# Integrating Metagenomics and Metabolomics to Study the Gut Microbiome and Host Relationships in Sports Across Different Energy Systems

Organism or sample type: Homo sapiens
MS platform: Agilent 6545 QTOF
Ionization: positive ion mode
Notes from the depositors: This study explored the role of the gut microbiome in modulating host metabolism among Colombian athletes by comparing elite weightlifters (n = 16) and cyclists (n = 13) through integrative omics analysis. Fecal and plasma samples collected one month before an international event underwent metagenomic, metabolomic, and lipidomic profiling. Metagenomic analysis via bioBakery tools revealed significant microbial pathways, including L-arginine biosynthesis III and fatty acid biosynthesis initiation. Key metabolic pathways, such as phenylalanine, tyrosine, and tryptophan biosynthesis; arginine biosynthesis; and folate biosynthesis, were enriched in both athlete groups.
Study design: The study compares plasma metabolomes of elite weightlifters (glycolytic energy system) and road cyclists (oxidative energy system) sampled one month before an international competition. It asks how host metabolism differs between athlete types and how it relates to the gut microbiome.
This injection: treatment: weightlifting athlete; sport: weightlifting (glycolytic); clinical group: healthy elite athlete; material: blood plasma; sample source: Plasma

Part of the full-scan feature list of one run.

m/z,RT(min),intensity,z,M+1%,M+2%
924.482,17.00,1.8e3,-,-,-
825.617,17.00,1.7e3,-,-,-
885.510,17.00,1.7e3,-,-,-
456.348,17.02,4.8e3,-,-,-
628.501,17.02,4.7e3,1,41,-
859.499,17.02,4.7e3,-,-,-
107.049,17.02,3.8e3,-,-,-
541.367,17.02,3.1e3,-,-,-
1015.769,17.02,3.0e3,-,-,-
695.504,17.02,2.4e3,-,-,-
693.455,17.02,2.2e3,-,-,-
744.670,17.02,2.0e3,-,-,-
458.349,17.02,1.8e3,-,-,-
702.414,17.02,1.8e3,-,-,-
795.727,17.02,1.6e3,-,-,-
951.484,17.02,1.6e3,-,-,-
607.434,17.02,1.5e3,-,-,-
98.984,17.03,7.4e3,-,-,-
431.353,17.03,5.3e3,-,-,-
696.615,17.03,3.1e3,-,-,-
841.488,17.03,2.9e3,-,-,-
890.499,17.03,2.8e3,-,-,-
898.653,17.03,2.6e3,-,-,-
416.389,17.03,2.6e3,-,-,-
832.241,17.03,2.6e3,-,-,-
898.462,17.03,2.4e3,-,-,-
834.239,17.03,2.3e3,-,-,-
869.518,17.03,1.9e3,-,-,-
878.471,17.03,1.8e3,-,-,-
754.657,17.03,1.8e3,-,-,-
712.546,17.03,1.7e3,-,-,-
898.611,17.03,1.6e3,-,-,-
666.464,17.05,4.5e3,-,-,-
884.609,17.05,3.7e3,1,48,-
149.059,17.05,3.4e3,-,-,-
672.527,17.05,3.0e3,-,-,-
429.374,17.05,2.9e3,-,-,-
549.411,17.05,2.8e3,-,-,-
521.486,17.05,2.4e3,-,-,-
844.621,17.05,2.2e3,-,-,-
681.534,17.05,2.1e3,-,-,-
633.452,17.07,6.0e3,-,-,-
391.357,17.07,4.7e3,-,-,-
502.374,17.07,3.9e3,-,-,-
163.112,17.07,2.5e3,-,-,-
721.586,17.07,2.4e3,-,-,-
563.429,17.07,2.3e3,-,-,-
571.430,17.07,1.9e3,-,-,-
692.565,17.07,1.9e3,-,-,-
177.055,17.08,6.1e3,-,-,-
435.349,17.08,5.6e3,-,-,-
405.373,17.08,4.4e3,-,-,-
728.523,17.08,2.6e3,-,-,-
912.655,17.08,2.3e3,-,-,-
123.117,17.08,1.9e3,-,-,-
776.609,17.08,1.9e3,-,-,-
1072.309,17.08,1.8e3,-,-,-
119.085,17.08,1.7e3,-,-,-
1070.717,17.10,7.0e3,-,-,-
1068.700,17.10,6.6e3,-,-,-
305.304,17.10,5.5e3,-,-,-
667.185,17.10,4.3e3,-,-,-
1064.670,17.10,3.5e3,-,-,-
242.104,17.10,3.4e3,-,-,-
694.548,17.10,2.8e3,-,-,-
984.258,17.10,2.8e3,-,-,-
355.070,17.12,7.9e3,-,-,-
605.236,17.12,4.3e3,-,-,-
121.064,17.12,3.7e3,-,-,-
606.243,17.12,3.5e3,-,-,-
1066.683,17.12,3.4e3,-,-,-
637.161,17.12,3.1e3,-,-,-
279.094,17.12,2.6e3,-,-,-
357.068,17.12,2.4e3,-,-,-
883.641,17.12,2.1e3,-,-,-
297.243,17.13,4.7e3,-,-,-
630.480,17.13,3.9e3,-,-,-
577.127,17.13,3.3e3,-,-,-
221.085,17.13,2.9e3,-,-,-
385.347,17.13,2.7e3,-,-,-
383.331,17.13,1.9e3,-,-,-
445.389,17.15,6.3e3,-,-,-
462.416,17.15,6.3e3,-,-,-
1015.268,17.15,4.3e3,-,-,-
773.654,17.15,2.3e3,-,-,-
599.463,17.15,2.2e3,-,-,-
429.089,17.15,2.1e3,-,-,-
578.127,17.15,2.1e3,-,-,-
283.264,17.15,2.0e3,-,-,-
107.086,17.15,1.9e3,-,-,-
615.181,17.15,1.4e3,-,-,-
523.437,17.17,6.2e3,-,-,-
505.426,17.17,6.0e3,-,-,-
553.483,17.17,5.4e3,-,-,-
764.595,17.17,5.1e3,-,-,-
401.363,17.17,4.5e3,-,-,-
823.640,17.17,3.8e3,-,-,-
545.419,17.17,3.1e3,-,-,-
228.269,17.17,3.1e3,-,-,-
993.255,17.17,3.1e3,-,-,-
774.635,17.17,3.0e3,-,-,-
840.589,17.17,2.7e3,-,-,-
535.473,17.17,2.6e3,-,-,-
800.545,17.17,2.5e3,-,-,-
876.802,17.17,2.1e3,-,-,-
420.319,17.17,2.1e3,-,-,-
626.217,17.17,2.1e3,-,-,-
600.468,17.17,1.9e3,-,-,-
829.611,17.17,1.8e3,-,-,-
748.613,17.17,1.8e3,-,-,-
559.518,17.17,1.8e3,-,-,-
557.457,17.18,5.4e3,-,-,-
751.570,17.18,4.7e3,-,-,-
565.404,17.18,4.6e3,-,-,-
711.542,17.18,4.6e3,1,59,-
597.450,17.18,4.5e3,-,-,-
814.574,17.18,4.1e3,1,58,-
752.521,17.18,3.5e3,-,-,-
726.557,17.18,3.4e3,-,-,-
822.598,17.18,3.1e3,-,-,-
564.472,17.18,2.9e3,-,-,-
826.562,17.18,2.7e3,-,-,-
591.431,17.18,2.6e3,-,-,-
822.755,17.18,2.6e3,-,-,-
564.396,17.18,2.5e3,-,-,-
573.450,17.18,2.5e3,-,-,-
862.787,17.18,2.4e3,-,-,-
900.802,17.18,2.4e3,-,-,-
575.499,17.18,2.4e3,-,-,-
859.605,17.18,2.4e3,-,-,-
850.785,17.18,2.3e3,-,-,-
821.653,17.18,2.2e3,-,-,-
887.528,17.18,2.0e3,-,-,-
840.640,17.18,1.7e3,-,-,-
824.768,17.18,1.6e3,-,-,-
75.945,17.18,1.6e3,-,-,-
985.256,17.18,1.6e3,-,-,-
846.539,17.18,1.6e3,-,-,-
908.508,17.20,6.8e3,1,59,36
798.613,17.20,6.0e3,-,-,-
888.803,17.20,4.7e3,1,66,-
333.335,17.20,4.1e3,-,-,-
792.672,17.20,2.7e3,1,63,-
592.464,17.20,2.2e3,-,-,-
1073.309,17.20,2.2e3,-,-,-
802.587,17.20,2.2e3,-,-,-
795.732,17.20,2.1e3,-,-,-
888.484,17.20,2.0e3,-,-,-
902.465,17.20,1.7e3,-,-,-
537.537,17.21,5.3e3,1,42,-
402.358,17.21,2.6e3,-,-,-
912.991,17.21,2.5e3,-,-,-
458.350,17.21,2.4e3,-,-,-
860.623,17.21,2.4e3,-,-,-
717.561,17.21,1.9e3,-,-,-
849.776,17.21,1.8e3,-,-,-
855.576,17.23,6.1e3,-,-,-
299.351,17.23,5.5e3,-,-,-
699.596,17.23,2.5e3,-,-,-
584.474,17.23,2.1e3,-,-,-
867.504,17.23,1.7e3,-,-,-
559.512,17.23,1.7e3,-,-,-
758.222,17.25,3.4e3,-,-,-
763.648,17.25,1.7e3,-,-,-
719.578,17.25,1.7e3,-,-,-
813.739,17.25,1.6e3,-,-,-
898.651,17.26,2.5e3,-,-,-
834.240,17.26,2.5e3,-,-,-
854.657,17.26,2.4e3,-,-,-
874.787,17.26,2.2e3,-,-,-
163.148,17.26,2.0e3,-,-,-
1055.298,17.26,1.7e3,-,-,-
890.529,17.26,1.5e3,-,-,-
563.468,17.28,6.0e3,-,-,-
751.560,17.28,3.1e3,-,-,-
664.625,17.28,2.3e3,-,-,-
155.071,17.28,2.1e3,-,-,-
897.983,17.30,2.2e3,-,-,-
885.511,17.30,2.1e3,-,-,-
722.588,17.30,1.5e3,-,-,-
923.471,17.30,1.3e3,-,-,-
298.383,17.31,2.1e3,-,-,-
299.258,17.31,1.5e3,-,-,-
779.232,17.33,3.6e3,-,-,-
854.624,17.33,2.6e3,1,53,-
932.506,17.33,1.7e3,-,-,-
855.658,17.33,1.5e3,-,-,-
445.389,17.33,1.5e3,-,-,-
568.430,17.35,6.3e3,-,-,-
93.034,17.35,5.2e3,-,-,-
993.756,17.35,3.2e3,-,-,-
886.525,17.35,3.1e3,-,-,-
1074.304,17.35,2.2e3,-,-,-
755.608,17.35,1.9e3,-,-,-
557.416,17.35,1.7e3,-,-,-
792.716,17.35,1.6e3,-,-,-
723.541,17.35,1.5e3,-,-,-
913.325,17.36,2.3e3,-,-,-
601.479,17.36,2.2e3,-,-,-
928.002,17.36,2.0e3,-,-,-
778.691,17.36,1.9e3,-,-,-
107.085,17.36,1.6e3,-,-,-
311.295,17.36,1.6e3,-,-,-
793.672,17.36,1.6e3,-,-,-
230.248,17.36,1.2e3,-,-,-
435.348,17.38,5.1e3,-,-,-
674.507,17.38,3.0e3,-,-,-
751.573,17.38,3.0e3,-,-,-
533.453,17.38,2.0e3,-,-,-
223.064,17.38,2.0e3,-,-,-
613.520,17.38,1.9e3,-,-,-
503.107,17.38,1.9e3,-,-,-
253.253,17.38,1.8e3,-,-,-
592.463,17.38,1.5e3,-,-,-
571.432,17.38,1.4e3,-,-,-
101.060,17.40,4.4e3,-,-,-
111.044,17.40,2.6e3,-,-,-
776.582,17.40,2.3e3,-,-,-
728.563,17.40,2.3e3,-,-,-
631.484,17.40,1.9e3,-,-,-
512.416,17.40,1.6e3,-,-,-
516.425,17.41,4.1e3,-,-,-
371.317,17.41,4.0e3,-,-,-
723.510,17.41,3.3e3,-,-,-
393.298,17.41,3.0e3,-,-,-
682.635,17.41,2.5e3,-,-,-
912.658,17.41,2.2e3,-,-,-
809.737,17.41,2.0e3,-,-,-
924.481,17.41,1.8e3,-,-,-
924.272,17.43,3.4e3,1,75,87
629.379,17.43,1.9e3,-,-,-
393.322,17.43,1.9e3,-,-,-
823.607,17.43,1.7e3,-,-,-
902.475,17.43,1.5e3,-,-,-
865.652,17.43,1.4e3,-,-,-
312.327,17.45,4.8e3,-,-,-
1054.296,17.45,1.8e3,-,-,-
584.479,17.45,1.6e3,-,-,-
864.487,17.46,4.5e3,1,60,-
399.251,17.46,2.3e3,-,-,-
898.610,17.46,1.6e3,-,-,-
906.491,17.48,7.8e3,1,63,-
751.549,17.48,3.5e3,-,-,-
866.501,17.48,2.9e3,-,-,-
580.502,17.48,2.6e3,-,-,-
298.381,17.48,2.3e3,-,-,-
753.589,17.48,2.2e3,-,-,-
753.568,17.48,2.2e3,-,-,-
779.575,17.48,2.1e3,-,-,-
807.694,17.48,1.9e3,-,-,-
927.332,17.48,1.8e3,-,-,-
656.531,17.48,1.7e3,-,-,-
740.557,17.50,2.4e3,1,57,-
716.559,17.50,2.0e3,-,-,-
840.593,17.50,2.0e3,-,-,-
598.512,17.50,1.8e3,-,-,-
890.808,17.50,1.7e3,-,-,-
1016.270,17.50,1.5e3,-,-,-
458.348,17.50,1.5e3,-,-,-
790.695,17.50,1.5e3,-,-,-
834.237,17.50,1.3e3,-,-,-
297.082,17.51,5.8e3,-,-,-
741.196,17.51,5.7e3,1,65,65
123.117,17.51,3.0e3,-,-,-
898.316,17.51,2.7e3,-,-,-
532.441,17.51,2.6e3,-,-,-
225.044,17.51,2.5e3,-,-,-
799.159,17.51,2.2e3,-,-,-
223.064,17.53,7.9e3,-,-,-
268.264,17.53,7.6e3,-,-,-
184.170,17.53,7.6e3,-,-,-
198.186,17.53,7.5e3,-,-,-
212.201,17.53,7.3e3,-,-,-
142.123,17.53,7.3e3,-,-,-
156.138,17.53,7.3e3,-,-,-
226.217,17.53,7.1e3,-,-,-
240.233,17.53,7.0e3,-,-,-
128.107,17.53,6.7e3,-,-,-
296.296,17.53,6.4e3,-,-,-
282.280,17.53,6.4e3,-,-,-
97.101,17.53,6.2e3,-,-,-
170.154,17.53,6.0e3,-,-,-
284.332,17.53,5.7e3,-,-,-
69.070,17.53,5.3e3,-,-,-
429.090,17.53,5.2e3,-,-,-
100.076,17.53,5.1e3,-,-,-
57.070,17.53,5.0e3,-,-,-
515.414,17.53,4.7e3,-,-,-
121.101,17.53,4.6e3,-,-,-
135.117,17.53,4.6e3,-,-,-
109.101,17.53,4.6e3,-,-,-
431.353,17.53,4.2e3,-,-,-
1000.791,17.53,4.1e3,1,84,-
111.117,17.53,3.4e3,-,-,-
55.055,17.53,3.2e3,-,-,-
95.086,17.53,3.0e3,-,-,-
537.396,17.53,3.0e3,-,-,-
848.772,17.53,2.9e3,1,77,-
430.089,17.53,2.8e3,-,-,-
797.161,17.53,2.8e3,-,-,-
656.515,17.53,2.7e3,-,-,-
504.108,17.53,2.4e3,-,-,-
447.346,17.53,2.3e3,-,-,-
139.112,17.53,2.2e3,-,-,-
754.656,17.53,2.0e3,-,-,-
842.623,17.53,1.9e3,-,-,-
265.254,17.53,1.8e3,-,-,-
875.791,17.53,1.5e3,-,-,-
398.343,17.54,3.1e3,-,-,-
107.086,17.54,2.7e3,-,-,-
282.052,17.54,2.1e3,-,-,-
772.524,17.54,1.8e3,-,-,-
740.641,17.54,1.6e3,-,-,-
972.466,17.56,4.1e3,-,-,-
754.574,17.56,3.6e3,-,-,-
1037.280,17.56,1.9e3,-,-,-
631.484,17.56,1.4e3,-,-,-
950.478,17.58,2.4e3,-,-,-
748.038,17.58,2.0e3,-,-,-
407.335,17.58,1.9e3,-,-,-
883.496,17.59,5.7e3,-,-,-
628.376,17.59,4.6e3,-,-,-
920.455,17.59,3.6e3,1,70,-
944.469,17.59,1.6e3,-,-,-
778.579,17.61,3.6e3,-,-,-
726.548,17.61,3.0e3,-,-,-
850.561,17.61,2.1e3,-,-,-
884.665,17.61,2.0e3,-,-,-
793.052,17.61,2.0e3,-,-,-
560.477,17.61,1.8e3,-,-,-
706.575,17.61,1.8e3,-,-,-
976.496,17.61,1.7e3,-,-,-
403.241,17.63,7.5e3,-,-,-
347.179,17.63,4.8e3,-,-,-
973.468,17.63,3.2e3,1,72,-
733.608,17.63,2.0e3,-,-,-
543.431,17.63,1.2e3,-,-,-
798.613,17.64,6.4e3,-,-,-
773.623,17.64,4.5e3,-,-,-
725.526,17.64,4.4e3,-,-,-
922.465,17.64,2.9e3,-,-,-
755.542,17.64,2.4e3,-,-,-
865.526,17.64,2.2e3,-,-,-
790.677,17.64,1.9e3,-,-,-
184.111,17.64,1.6e3,-,-,-
710.544,17.64,1.5e3,-,-,-
888.514,17.64,1.3e3,-,-,-
796.738,17.66,2.3e3,-,-,-
859.604,17.66,1.7e3,-,-,-
776.605,17.66,1.5e3,-,-,-
579.499,17.68,7.0e3,1,44,-
597.510,17.68,5.7e3,-,-,-
816.630,17.68,4.4e3,-,-,-
848.546,17.68,3.6e3,-,-,-
751.562,17.68,3.3e3,-,-,-
873.543,17.68,2.6e3,-,-,-
876.568,17.68,2.4e3,-,-,-
753.560,17.68,2.3e3,-,-,-
755.576,17.68,2.3e3,-,-,-
779.590,17.68,2.0e3,-,-,-
776.564,17.68,1.9e3,-,-,-
816.701,17.68,1.7e3,-,-,-
849.651,17.68,1.6e3,-,-,-
675.511,17.68,1.5e3,-,-,-
458.349,17.68,1.5e3,-,-,-
707.542,17.69,3.9e3,-,-,-
703.511,17.69,3.1e3,2,84,-
596.499,17.69,2.2e3,-,-,-
576.471,17.69,2.0e3,-,-,-
627.536,17.69,1.8e3,-,-,-
927.331,17.69,1.5e3,-,-,-
670.468,17.69,1.5e3,-,-,-
802.587,17.69,1.4e3,-,-,-
823.541,17.71,5.4e3,-,-,-
836.670,17.71,2.6e3,-,-,-
774.544,17.71,2.4e3,-,-,-
765.527,17.71,2.2e3,-,-,-
794.061,17.71,2.2e3,-,-,-
825.617,17.71,1.6e3,-,-,-
827.560,17.71,1.5e3,-,-,-
806.061,17.71,1.5e3,-,-,-
814.687,17.73,5.7e3,-,-,-
825.561,17.73,4.1e3,-,-,-
733.616,17.73,2.1e3,-,-,-
770.714,17.73,1.7e3,-,-,-
792.715,17.73,1.6e3,-,-,-
402.359,17.73,1.5e3,-,-,-
850.608,17.73,1.3e3,-,-,-
681.493,17.74,4.8e3,2,59,-
872.541,17.74,4.5e3,-,-,-
799.668,17.74,4.1e3,1,65,-
541.162,17.74,3.5e3,-,-,-
297.083,17.74,3.1e3,-,-,-
721.582,17.74,2.1e3,-,-,-
874.554,17.74,2.1e3,-,-,-
712.547,17.74,1.8e3,-,-,-
723.542,17.74,1.7e3,-,-,-
923.478,17.74,1.7e3,-,-,-
777.581,17.74,1.5e3,-,-,-
798.599,17.76,7.4e3,1,45,-
